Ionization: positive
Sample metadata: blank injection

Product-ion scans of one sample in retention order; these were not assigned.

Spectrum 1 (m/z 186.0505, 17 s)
84.960|1000
102.970|266
117.980|185
118.967|107
119.975|205
120.981|149
128.951|293
132.957|98
143.997|182
146.961|264
162.007|118
162.966|143
163.003|157
163.035|825

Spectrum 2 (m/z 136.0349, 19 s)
84.960|81
91.054|42
97.008|113
99.003|131
113.019|374
122.019|1000
136.035|299

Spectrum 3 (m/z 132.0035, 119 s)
71.930|85
72.937|763
84.960|51
86.096|847
88.004|124
88.023|126
90.948|401
97.008|173
99.003|469
107.950|94
108.958|104
113.964|489
122.019|1000
125.961|143

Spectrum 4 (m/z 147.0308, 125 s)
81.034|84
83.049|35
84.960|139
88.953|271
97.008|240
106.963|77
120.024|65
122.019|155
123.023|85
123.964|491
124.015|1000
128.070|82
130.008|61
142.026|200

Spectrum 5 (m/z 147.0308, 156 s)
64.928|68
81.034|32
83.013|31
83.049|30
84.960|180
88.953|210
97.008|123
102.971|33
106.963|33
122.019|173
123.023|68
123.964|665
124.015|1000
142.026|171

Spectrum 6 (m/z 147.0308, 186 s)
64.928|144
81.034|54
84.960|181
88.953|187
97.008|126
102.970|52
122.019|165
123.023|101
123.964|787
124.015|1000
142.025|145
147.031|32

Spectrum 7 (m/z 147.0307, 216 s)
64.928|138
81.034|53
84.960|259
88.953|146
97.007|112
102.970|60
105.954|57
122.020|156
123.023|83
123.964|842
124.015|1000
128.070|57
142.026|157

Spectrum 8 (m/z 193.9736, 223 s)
58.066|290
107.049|38
135.044|1000

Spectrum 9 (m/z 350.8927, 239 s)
90.977|1000
282.908|92

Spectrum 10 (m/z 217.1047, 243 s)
51.924|30
80.948|78
97.101|51
128.030|42
157.026|171
176.972|190
194.943|58
217.105|1000

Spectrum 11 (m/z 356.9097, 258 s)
79.772|53
85.517|56
86.466|42
90.977|1000
149.432|46
220.935|617
288.922|271

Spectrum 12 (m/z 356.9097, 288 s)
90.977|1000
106.886|31
220.935|558
288.921|185

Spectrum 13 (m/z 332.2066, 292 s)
52.942|42
105.033|80
113.060|303
135.003|319
149.060|1000
159.040|49

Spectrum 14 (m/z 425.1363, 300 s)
86.097|71
90.977|1000
148.122|57
186.834|60
187.242|67
220.935|582
288.923|281
425.135|666

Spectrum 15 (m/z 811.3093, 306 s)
184.073|198
425.136|1000
426.139|118

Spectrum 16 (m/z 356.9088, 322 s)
80.948|41
90.977|1000
123.053|32
220.934|587
288.922|159

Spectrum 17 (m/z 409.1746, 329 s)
60.072|26
80.948|150
90.977|52
115.871|27
218.053|28
251.929|31
409.170|1000

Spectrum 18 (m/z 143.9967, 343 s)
56.965|132
62.929|53
70.013|114
79.018|1000
84.960|242
88.023|704
102.970|64
120.981|36
121.966|375
122.019|96

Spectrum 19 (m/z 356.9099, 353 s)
90.977|1000
119.050|47
158.964|43
184.073|45
220.935|675
264.270|33
288.922|194

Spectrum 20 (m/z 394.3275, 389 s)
87.871|30
152.048|43
168.037|40
184.074|177
300.812|39
394.328|1000

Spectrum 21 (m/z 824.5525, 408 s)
71.086|35
86.096|510
86.874|36
124.999|50
146.982|90
162.956|345
171.989|40
184.073|1000
233.775|38
330.776|42
379.125|41
550.385|49

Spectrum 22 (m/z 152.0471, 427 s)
58.066|146
59.073|236
87.004|200
88.004|1000
88.023|249
89.002|205
97.009|829
100.014|260
111.020|258
115.964|261
128.019|157
133.975|185
138.980|139
152.047|816

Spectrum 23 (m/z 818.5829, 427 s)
86.096|342
95.085|30
146.982|172
184.073|1000
185.077|42

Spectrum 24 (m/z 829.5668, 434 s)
86.096|353
95.086|32
146.982|409
184.073|1000
185.078|49
277.790|33
450.102|34
535.263|31
642.390|38
777.040|34
792.679|32

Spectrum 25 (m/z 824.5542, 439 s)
86.096|608
124.999|61
146.982|151
162.956|439
184.073|1000
765.483|64

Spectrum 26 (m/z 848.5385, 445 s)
57.070|40
71.086|42
81.070|42
86.096|473
125.000|42
146.982|710
184.073|1000
597.483|38
780.549|47

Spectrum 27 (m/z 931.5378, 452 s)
80.890|51
86.097|229
146.982|403
184.074|57
201.200|47
227.856|52
234.164|55
286.990|1000
313.790|60
345.872|53
849.766|67

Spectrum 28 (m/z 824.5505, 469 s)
86.096|461
125.000|34
146.982|170
162.956|288
184.073|1000
185.077|74

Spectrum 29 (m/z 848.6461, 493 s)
86.097|233
125.000|44
146.982|155
184.073|1000
185.077|45
597.486|39

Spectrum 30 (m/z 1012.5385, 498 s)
50.913|51
86.097|430
146.982|1000
264.969|60
393.095|71
424.114|69
625.516|154
722.857|82
814.353|93

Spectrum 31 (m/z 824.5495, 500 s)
86.097|304
125.000|43
146.982|122
162.956|162
184.073|1000
185.077|65

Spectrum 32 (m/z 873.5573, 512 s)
86.096|684
146.981|519
162.957|94
173.932|81
184.073|1000
205.114|89
452.960|94
534.378|85
801.947|100

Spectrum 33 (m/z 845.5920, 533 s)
57.070|33
86.096|344
124.999|34
146.982|428
184.073|1000

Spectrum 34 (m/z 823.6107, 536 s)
86.096|308
125.000|58
146.982|302
184.073|1000
185.077|67

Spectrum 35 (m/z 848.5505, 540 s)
86.096|242
125.000|47
146.982|164
162.956|51
184.073|1000

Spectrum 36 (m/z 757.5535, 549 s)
57.070|43
71.086|33
86.096|216
125.000|57
146.982|248
184.073|1000

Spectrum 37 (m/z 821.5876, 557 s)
86.097|246
125.000|52
146.982|243
184.073|1000
185.077|71

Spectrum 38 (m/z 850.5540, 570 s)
57.070|45
71.086|39
81.070|41
86.096|367
95.085|32
109.101|36
146.982|1000
184.073|342
577.518|52
599.502|111
667.127|31
782.564|118
783.566|31
